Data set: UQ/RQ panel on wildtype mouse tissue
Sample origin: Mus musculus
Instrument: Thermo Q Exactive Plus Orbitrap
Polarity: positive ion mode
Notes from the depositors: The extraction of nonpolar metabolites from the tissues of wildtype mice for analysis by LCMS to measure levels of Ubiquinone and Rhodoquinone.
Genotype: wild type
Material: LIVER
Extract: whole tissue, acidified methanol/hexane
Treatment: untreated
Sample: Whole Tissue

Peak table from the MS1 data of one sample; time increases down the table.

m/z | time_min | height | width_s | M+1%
624.506 | 4.04 | 2.2e4 | 14 | -
717.542 | 4.06 | 3.5e4 | 6 | -
626.510 | 4.06 | 2.1e4 | 4 | -
928.771 | 4.06 | 1.7e4 | 11 | -
938.454 | 4.06 | 1.6e4 | 6 | -
685.407 | 4.07 | 3.9e4 | 7 | -
855.742 | 4.07 | 3.1e4 | 2 | 50
731.560 | 4.07 | 2.9e4 | 6 | -
660.494 | 4.07 | 2.5e4 | 10 | -
899.769 | 4.07 | 1.9e4 | 9 | -
883.768 | 4.07 | 1.7e4 | 4 | -
914.794 | 4.07 | 1.7e4 | 5 | -
619.532 | 4.07 | 1.5e4 | 5 | -
643.526 | 4.08 | 2.4e4 | 6 | -
605.406 | 4.08 | 2.0e4 | 18 | -
879.742 | 4.08 | 1.8e4 | 11 | -
879.500 | 4.09 | 1.6e4 | 7 | -
617.509 | 4.10 | 2.8e4 | 9 | -
881.754 | 4.10 | 2.6e4 | 9 | 65
704.528 | 4.10 | 2.2e4 | 15 | -
649.491 | 4.10 | 2.2e4 | 6 | -
833.441 | 4.10 | 2.1e4 | 7 | -
618.426 | 4.10 | 1.7e4 | 9 | -
705.520 | 4.10 | 1.5e4 | 4 | -
751.526 | 4.11 | 3.5e4 | 9 | -
855.758 | 4.11 | 3.1e4 | 2 | -
817.446 | 4.11 | 2.9e4 | 6 | -
818.605 | 4.11 | 2.7e4 | 12 | -
655.480 | 4.11 | 2.5e4 | 5 | -
737.509 | 4.11 | 1.9e4 | 9 | -
717.549 | 4.12 | 3.8e4 | 9 | -
921.755 | 4.12 | 3.5e4 | 5 | -
632.637 | 4.12 | 3.3e4 | 13 | 36
871.745 | 4.12 | 3.2e4 | 5 | -
878.497 | 4.12 | 2.7e4 | 9 | 48
874.792 | 4.12 | 2.4e4 | 7 | -
702.406 | 4.12 | 2.3e4 | 9 | -
606.965 | 4.12 | 2.2e4 | 7 | -
899.760 | 4.12 | 1.9e4 | 6 | -
846.617 | 4.12 | 1.9e4 | 10 | -
684.553 | 4.12 | 1.9e4 | 4 | -
609.494 | 4.12 | 1.7e4 | 6 | -
630.621 | 4.13 | 3.9e4 | 21 | -
616.462 | 4.13 | 3.5e4 | 15 | -
870.742 | 4.13 | 3.5e4 | 5 | -
774.597 | 4.13 | 3.3e4 | 15 | -
907.533 | 4.13 | 2.7e4 | 5 | -
912.731 | 4.13 | 2.6e4 | 4 | -
841.697 | 4.13 | 1.9e4 | 6 | -
881.280 | 4.13 | 1.5e4 | 3 | -
610.500 | 4.14 | 2.6e4 | 10 | 45
699.506 | 4.14 | 1.7e4 | 5 | -
729.407 | 4.15 | 3.5e4 | 20 | -
728.596 | 4.15 | 3.4e4 | 6 | -
707.533 | 4.15 | 2.9e4 | 6 | -
731.566 | 4.15 | 2.8e4 | 12 | -
754.537 | 4.15 | 2.4e4 | 6 | -
773.450 | 4.15 | 2.1e4 | 20 | -
654.548 | 4.15 | 1.8e4 | 9 | -
964.719 | 4.15 | 1.6e4 | 6 | -
693.469 | 4.16 | 2.3e4 | 5 | -
710.578 | 4.16 | 2.0e4 | 3 | -
863.661 | 4.16 | 1.7e4 | 6 | -
870.724 | 4.17 | 2.8e4 | 4 | -
660.489 | 4.17 | 2.8e4 | 6 | -
776.580 | 4.17 | 2.8e4 | 10 | -
876.657 | 4.17 | 1.9e4 | 12 | -
646.459 | 4.17 | 1.7e4 | 3 | -
668.536 | 4.17 | 1.6e4 | 4 | -
868.147 | 4.17 | 1.5e4 | 10 | -
794.087 | 4.18 | 3.9e4 | 12 | -
935.575 | 4.18 | 3.8e4 | 6 | -
772.602 | 4.18 | 3.6e4 | 2 | -
619.961 | 4.18 | 3.5e4 | 11 | -
694.022 | 4.18 | 3.3e4 | 13 | 28
665.007 | 4.18 | 3.2e4 | 13 | -
723.042 | 4.18 | 3.2e4 | 12 | -
752.067 | 4.18 | 2.9e4 | 13 | -
670.523 | 4.18 | 2.9e4 | 9 | -
684.569 | 4.18 | 2.8e4 | 8 | -
810.106 | 4.18 | 2.4e4 | 9 | -
698.534 | 4.18 | 2.4e4 | 4 | -
703.540 | 4.18 | 2.3e4 | 7 | -
802.596 | 4.18 | 2.1e4 | 7 | -
951.701 | 4.18 | 1.7e4 | 5 | -
886.738 | 4.18 | 1.6e4 | 8 | -
687.547 | 4.19 | 2.7e4 | 14 | -
743.561 | 4.19 | 2.3e4 | 7 | -
705.507 | 4.19 | 2.2e4 | 11 | -
636.502 | 4.19 | 2.0e4 | 6 | -
617.441 | 4.19 | 1.6e4 | 4 | -
650.521 | 4.19 | 1.6e4 | 3 | -
608.472 | 4.19 | 1.6e4 | 3 | -
765.552 | 4.20 | 3.5e4 | 7 | -
953.707 | 4.20 | 1.6e4 | 6 | -
607.485 | 4.20 | 1.5e4 | 17 | -
772.615 | 4.21 | 3.7e4 | 9 | -
671.479 | 4.21 | 3.1e4 | 7 | -
643.516 | 4.21 | 3.0e4 | 7 | -
610.514 | 4.21 | 2.5e4 | 2 | -
903.633 | 4.21 | 2.0e4 | 5 | -
924.663 | 4.21 | 2.0e4 | 6 | -
638.554 | 4.21 | 1.9e4 | 3 | -
613.502 | 4.21 | 1.8e4 | 12 | -
851.616 | 4.22 | 3.6e4 | 9 | -
671.468 | 4.22 | 3.2e4 | 17 | -
746.561 | 4.22 | 3.0e4 | 4 | -
775.583 | 4.22 | 2.5e4 | 19 | -
904.688 | 4.22 | 2.2e4 | 10 | -
839.125 | 4.22 | 1.6e4 | 12 | -
854.595 | 4.22 | 1.6e4 | 3 | -
848.644 | 4.22 | 1.5e4 | 12 | -
673.507 | 4.23 | 3.8e4 | 10 | -
647.465 | 4.23 | 3.7e4 | 17 | -
838.636 | 4.23 | 3.4e4 | 12 | -
701.542 | 4.23 | 3.2e4 | 21 | -
889.673 | 4.23 | 2.9e4 | 6 | -
823.104 | 4.23 | 2.7e4 | 10 | -
729.559 | 4.23 | 2.7e4 | 6 | -
733.544 | 4.23 | 2.6e4 | 9 | -
627.459 | 4.23 | 2.5e4 | 7 | -
929.688 | 4.23 | 2.3e4 | 7 | -
926.684 | 4.23 | 2.1e4 | 13 | -
675.519 | 4.24 | 3.9e4 | 7 | -
771.588 | 4.24 | 3.7e4 | 6 | -
610.617 | 4.24 | 3.6e4 | 6 | -
936.742 | 4.24 | 3.2e4 | 8 | -
607.393 | 4.24 | 3.1e4 | 3 | -
702.416 | 4.24 | 2.8e4 | 3 | -
871.725 | 4.24 | 2.5e4 | 4 | -
829.605 | 4.24 | 2.3e4 | 4 | -
816.657 | 4.24 | 2.2e4 | 13 | -
953.727 | 4.24 | 1.7e4 | 7 | -
842.679 | 4.24 | 1.6e4 | 13 | -
645.457 | 4.25 | 2.5e4 | 4 | -
928.692 | 4.25 | 2.1e4 | 5 | -
852.124 | 4.26 | 2.2e4 | 10 | -
610.493 | 4.26 | 2.1e4 | 2 | -
660.508 | 4.26 | 2.0e4 | 4 | -
881.294 | 4.27 | 3.1e4 | 10 | -
791.525 | 4.27 | 2.8e4 | 5 | -
767.518 | 4.27 | 2.4e4 | 10 | -
622.550 | 4.27 | 2.1e4 | 10 | -
773.592 | 4.28 | 3.0e4 | 12 | -
824.654 | 4.28 | 2.9e4 | 7 | -
811.584 | 4.28 | 2.8e4 | 9 | -
663.013 | 4.28 | 2.6e4 | 11 | -
863.652 | 4.28 | 2.5e4 | 18 | -
715.553 | 4.28 | 2.4e4 | 6 | -
683.529 | 4.28 | 2.1e4 | 20 | -
713.556 | 4.28 | 2.0e4 | 15 | -
723.500 | 4.28 | 1.9e4 | 7 | -
697.506 | 4.28 | 1.9e4 | 12 | -
698.526 | 4.28 | 1.8e4 | 3 | -
757.590 | 4.29 | 3.6e4 | 15 | -
755.568 | 4.29 | 3.3e4 | 33 | -
840.669 | 4.29 | 3.2e4 | 10 | -
841.664 | 4.29 | 3.1e4 | 7 | -
927.700 | 4.29 | 3.0e4 | 6 | -
652.553 | 4.29 | 3.0e4 | 16 | -
643.536 | 4.29 | 3.0e4 | 9 | -
956.729 | 4.29 | 2.6e4 | 13 | 80
949.697 | 4.29 | 2.4e4 | 7 | -
890.659 | 4.29 | 2.3e4 | 15 | -
705.496 | 4.29 | 2.2e4 | 10 | -
713.446 | 4.29 | 2.2e4 | 9 | -
654.576 | 4.29 | 2.0e4 | 10 | -
704.515 | 4.29 | 1.9e4 | 6 | -
653.467 | 4.29 | 1.9e4 | 8 | -
754.625 | 4.29 | 1.9e4 | 7 | -
952.725 | 4.29 | 1.9e4 | 10 | -
721.568 | 4.29 | 1.6e4 | 9 | -
626.496 | 4.29 | 1.6e4 | 10 | -
693.011 | 4.29 | 1.6e4 | 7 | -
638.455 | 4.30 | 3.1e4 | 4 | -
702.401 | 4.30 | 2.8e4 | 5 | -
829.618 | 4.30 | 2.4e4 | 12 | -
901.659 | 4.30 | 2.3e4 | 9 | -
954.739 | 4.30 | 2.1e4 | 13 | -
695.595 | 4.30 | 1.6e4 | 9 | -
750.612 | 4.30 | 1.6e4 | 8 | -
671.455 | 4.31 | 3.5e4 | 9 | -
750.074 | 4.31 | 3.4e4 | 9 | -
796.651 | 4.31 | 3.0e4 | 6 | -
643.420 | 4.31 | 2.8e4 | 3 | -
916.690 | 4.31 | 2.7e4 | 13 | -
617.521 | 4.31 | 2.7e4 | 10 | -
859.673 | 4.31 | 2.5e4 | 2 | -
879.614 | 4.31 | 2.2e4 | 6 | -
703.554 | 4.31 | 2.0e4 | 9 | -
853.610 | 4.31 | 1.9e4 | 15 | -
753.515 | 4.31 | 1.8e4 | 15 | -
604.972 | 4.31 | 1.7e4 | 9 | -
655.480 | 4.32 | 3.5e4 | 9 | -
738.636 | 4.32 | 3.5e4 | 14 | 44
800.593 | 4.32 | 2.6e4 | 6 | -
831.644 | 4.32 | 2.4e4 | 8 | -
779.614 | 4.32 | 2.2e4 | 6 | -
845.624 | 4.32 | 2.1e4 | 10 | 84
955.728 | 4.32 | 2.0e4 | 8 | -
724.617 | 4.32 | 1.8e4 | 6 | -
904.668 | 4.32 | 1.7e4 | 5 | -
790.520 | 4.32 | 1.7e4 | 5 | -
972.738 | 4.32 | 1.6e4 | 9 | -
889.679 | 4.33 | 3.7e4 | 12 | -
801.604 | 4.33 | 2.8e4 | 18 | -
686.427 | 4.33 | 2.5e4 | 10 | -
945.708 | 4.33 | 2.3e4 | 9 | 77
951.712 | 4.33 | 2.2e4 | 7 | -
727.570 | 4.33 | 2.0e4 | 14 | -
969.720 | 4.33 | 1.9e4 | 7 | 96
642.366 | 4.33 | 1.9e4 | 10 | -
649.440 | 4.33 | 1.8e4 | 4 | -
877.617 | 4.33 | 1.7e4 | 5 | -
628.604 | 4.33 | 1.7e4 | 4 | -
626.396 | 4.33 | 1.6e4 | 6 | -
655.494 | 4.34 | 3.7e4 | 23 | -
927.710 | 4.34 | 3.1e4 | 6 | -
808.663 | 4.34 | 3.0e4 | 3 | -
645.441 | 4.34 | 2.7e4 | 14 | -
680.584 | 4.34 | 2.1e4 | 10 | -
900.657 | 4.34 | 1.8e4 | 4 | -
824.664 | 4.36 | 3.2e4 | 4 | -
779.093 | 4.36 | 2.6e4 | 8 | -
814.627 | 4.36 | 2.5e4 | 4 | -
827.601 | 4.36 | 2.3e4 | 11 | -
816.647 | 4.36 | 2.1e4 | 8 | -
819.571 | 4.36 | 1.9e4 | 4 | -
669.430 | 4.37 | 2.9e4 | 4 | -
761.572 | 4.37 | 2.8e4 | 7 | -
789.616 | 4.37 | 2.8e4 | 10 | -
767.531 | 4.37 | 1.8e4 | 15 | -
821.610 | 4.37 | 1.7e4 | 3 | -
796.527 | 4.37 | 1.6e4 | 6 | -
832.637 | 4.37 | 1.6e4 | 6 | -
647.470 | 4.38 | 2.9e4 | 4 | -
872.752 | 4.38 | 2.3e4 | 17 | -
687.560 | 4.38 | 2.2e4 | 9 | -
792.554 | 4.38 | 1.8e4 | 6 | -
849.640 | 4.38 | 1.6e4 | 6 | -
866.152 | 4.38 | 1.6e4 | 6 | -
659.429 | 4.38 | 1.6e4 | 4 | -
815.626 | 4.39 | 3.4e4 | 7 | -
894.173 | 4.39 | 3.3e4 | 7 | -
840.677 | 4.39 | 3.0e4 | 5 | -
926.714 | 4.39 | 2.7e4 | 4 | -
636.559 | 4.39 | 2.5e4 | 6 | 48
675.506 | 4.39 | 2.5e4 | 4 | -
667.531 | 4.39 | 2.5e4 | 2 | -
899.754 | 4.39 | 2.0e4 | 6 | -
831.625 | 4.39 | 1.8e4 | 5 | -
666.517 | 4.40 | 3.4e4 | 4 | -
796.675 | 4.40 | 3.1e4 | 6 | -
722.635 | 4.40 | 2.8e4 | 5 | -
945.732 | 4.40 | 2.1e4 | 2 | -
756.575 | 4.40 | 2.0e4 | 5 | -
649.452 | 4.40 | 1.9e4 | 3 | -
834.604 | 4.40 | 1.8e4 | 8 | -
606.542 | 4.40 | 1.5e4 | 9 | -
684.542 | 4.41 | 3.4e4 | 14 | -
694.614 | 4.42 | 3.2e4 | 4 | 50
824.678 | 4.42 | 2.9e4 | 7 | -
685.553 | 4.42 | 2.4e4 | 12 | -
743.598 | 4.42 | 2.2e4 | 6 | -
676.516 | 4.42 | 1.9e4 | 12 | -
817.596 | 4.42 | 1.9e4 | 9 | -
830.655 | 4.42 | 1.9e4 | 3 | -
795.564 | 4.42 | 1.5e4 | 4 | -
703.572 | 4.43 | 3.2e4 | 7 | -
736.633 | 4.43 | 2.8e4 | 6 | -
636.568 | 4.43 | 2.3e4 | 9 | -
698.540 | 4.43 | 2.2e4 | 10 | 48
750.633 | 4.43 | 2.1e4 | 8 | 64
843.682 | 4.43 | 2.0e4 | 6 | -
700.560 | 4.43 | 2.0e4 | 4 | -
664.582 | 4.43 | 1.9e4 | 5 | -
723.629 | 4.43 | 1.7e4 | 11 | -
923.196 | 4.43 | 1.5e4 | 6 | -
754.640 | 4.43 | 1.5e4 | 7 | -
709.511 | 4.44 | 3.7e4 | 7 | -
644.499 | 4.44 | 3.3e4 | 8 | -
686.545 | 4.44 | 2.8e4 | 9 | -
698.550 | 4.44 | 2.0e4 | 4 | 54
853.721 | 4.44 | 1.9e4 | 13 | -
723.499 | 4.44 | 1.8e4 | 12 | -
965.728 | 4.44 | 1.8e4 | 11 | -
634.547 | 4.44 | 1.6e4 | 5 | -
968.767 | 4.44 | 1.6e4 | 5 | -
777.571 | 4.44 | 1.5e4 | 4 | -
839.691 | 4.45 | 3.6e4 | 4 | -
879.630 | 4.45 | 3.2e4 | 8 | -
888.755 | 4.45 | 2.8e4 | 10 | -
775.572 | 4.45 | 2.7e4 | 7 | -
821.598 | 4.45 | 1.9e4 | 4 | -
781.550 | 4.45 | 1.9e4 | 4 | -
878.727 | 4.45 | 1.7e4 | 10 | -
838.711 | 4.46 | 2.5e4 | 4 | -
809.578 | 4.46 | 2.3e4 | 4 | -
952.740 | 4.46 | 2.2e4 | 7 | -
717.542 | 4.46 | 2.0e4 | 2 | -
620.533 | 4.46 | 1.6e4 | 18 | -
790.542 | 4.46 | 1.5e4 | 7 | -
971.757 | 4.47 | 1.9e4 | 5 | -
712.574 | 4.47 | 1.6e4 | 6 | -
848.625 | 4.48 | 3.7e4 | 7 | 56
666.608 | 4.48 | 2.3e4 | 4 | -
820.712 | 4.49 | 2.2e4 | 6 | -
723.650 | 4.49 | 2.0e4 | 15 | -
940.746 | 4.50 | 3.9e4 | 17 | -
638.576 | 4.50 | 2.9e4 | 9 | -
678.595 | 4.50 | 2.9e4 | 15 | 67
727.578 | 4.50 | 2.1e4 | 5 | -
795.675 | 4.50 | 1.8e4 | 4 | -
856.649 | 4.51 | 3.9e4 | 12 | -
633.508 | 4.51 | 2.7e4 | 15 | -
666.616 | 4.51 | 2.4e4 | 9 | -
735.504 | 4.51 | 2.3e4 | 7 | -
619.431 | 4.51 | 2.3e4 | 6 | -
754.662 | 4.51 | 2.3e4 | 6 | -
982.767 | 4.51 | 1.5e4 | 7 | -
861.604 | 4.52 | 3.6e4 | 4 | 49
628.511 | 4.52 | 3.5e4 | 6 | -
718.419 | 4.52 | 3.2e4 | 3 | -
740.624 | 4.52 | 2.9e4 | 4 | -
682.623 | 4.52 | 2.8e4 | 6 | -
765.506 | 4.52 | 2.7e4 | 6 | -
724.656 | 4.52 | 2.6e4 | 9 | -
710.637 | 4.52 | 2.5e4 | 7 | -
972.752 | 4.52 | 2.5e4 | 10 | -
726.582 | 4.52 | 2.3e4 | 10 | -
637.591 | 4.52 | 2.2e4 | 6 | -
748.535 | 4.52 | 2.0e4 | 7 | -
875.631 | 4.52 | 1.8e4 | 11 | -
998.790 | 4.52 | 1.8e4 | 6 | -
734.658 | 4.52 | 1.7e4 | 6 | -
739.649 | 4.52 | 1.7e4 | 6 | -
997.798 | 4.52 | 1.6e4 | 4 | -
802.604 | 4.53 | 3.9e4 | 7 | -
945.724 | 4.53 | 3.9e4 | 10 | -
928.725 | 4.53 | 3.8e4 | 17 | -
953.726 | 4.53 | 3.8e4 | 6 | -
969.742 | 4.53 | 3.8e4 | 9 | 61
645.459 | 4.53 | 3.6e4 | 4 | 62
949.683 | 4.53 | 3.6e4 | 15 | -
605.548 | 4.53 | 3.5e4 | 10 | -
708.638 | 4.53 | 3.5e4 | 9 | -
713.582 | 4.53 | 3.5e4 | 7 | -
630.617 | 4.53 | 3.3e4 | 11 | -
631.577 | 4.53 | 3.3e4 | 3 | -
683.543 | 4.53 | 3.2e4 | 6 | -
776.551 | 4.53 | 3.2e4 | 4 | -
793.557 | 4.53 | 3.0e4 | 9 | 76
818.605 | 4.53 | 2.9e4 | 5 | -
604.607 | 4.53 | 2.9e4 | 4 | -
675.487 | 4.53 | 2.8e4 | 4 | -
965.714 | 4.53 | 2.8e4 | 7 | -
703.610 | 4.53 | 2.5e4 | 4 | -
605.415 | 4.53 | 2.4e4 | 6 | -
607.576 | 4.53 | 2.4e4 | 7 | -
976.764 | 4.53 | 2.2e4 | 4 | -
846.751 | 4.53 | 2.2e4 | 4 | -
874.641 | 4.53 | 2.1e4 | 8 | -
627.545 | 4.53 | 2.0e4 | 5 | -
975.730 | 4.53 | 2.0e4 | 9 | 77
987.728 | 4.53 | 1.9e4 | 6 | -
718.536 | 4.53 | 1.7e4 | 9 | -
986.728 | 4.53 | 1.6e4 | 12 | -
981.742 | 4.53 | 1.6e4 | 17 | -
637.582 | 4.53 | 1.6e4 | 9 | -
840.688 | 4.54 | 3.4e4 | 14 | -
957.712 | 4.54 | 3.2e4 | 6 | -
621.426 | 4.54 | 2.9e4 | 6 | -
666.517 | 4.54 | 2.8e4 | 4 | -
624.413 | 4.54 | 2.8e4 | 2 | -
967.731 | 4.54 | 2.8e4 | 5 | -
747.554 | 4.54 | 2.8e4 | 7 | 57
619.421 | 4.54 | 2.6e4 | 6 | -
656.495 | 4.54 | 2.6e4 | 5 | -
847.611 | 4.54 | 2.6e4 | 9 | -
789.640 | 4.54 | 2.6e4 | 4 | -
854.714 | 4.54 | 2.4e4 | 11 | -
650.618 | 4.54 | 2.4e4 | 9 | 38
828.681 | 4.54 | 2.3e4 | 16 | -
639.407 | 4.54 | 2.3e4 | 7 | -
693.469 | 4.54 | 2.3e4 | 6 | -
670.560 | 4.54 | 2.3e4 | 3 | -
902.808 | 4.54 | 2.2e4 | 3 | -
683.425 | 4.54 | 2.1e4 | 5 | -
817.465 | 4.54 | 2.0e4 | 6 | -
765.674 | 4.54 | 2.0e4 | 4 | -
626.397 | 4.54 | 1.8e4 | 9 | -
833.437 | 4.54 | 1.7e4 | 6 | 41
724.518 | 4.54 | 1.7e4 | 4 | -
775.583 | 4.55 | 3.8e4 | 9 | -
951.708 | 4.55 | 3.8e4 | 12 | -
801.622 | 4.55 | 3.6e4 | 4 | -
720.533 | 4.55 | 3.6e4 | 4 | -
765.518 | 4.55 | 3.6e4 | 5 | -
707.491 | 4.55 | 3.5e4 | 5 | -
716.566 | 4.55 | 3.4e4 | 4 | -
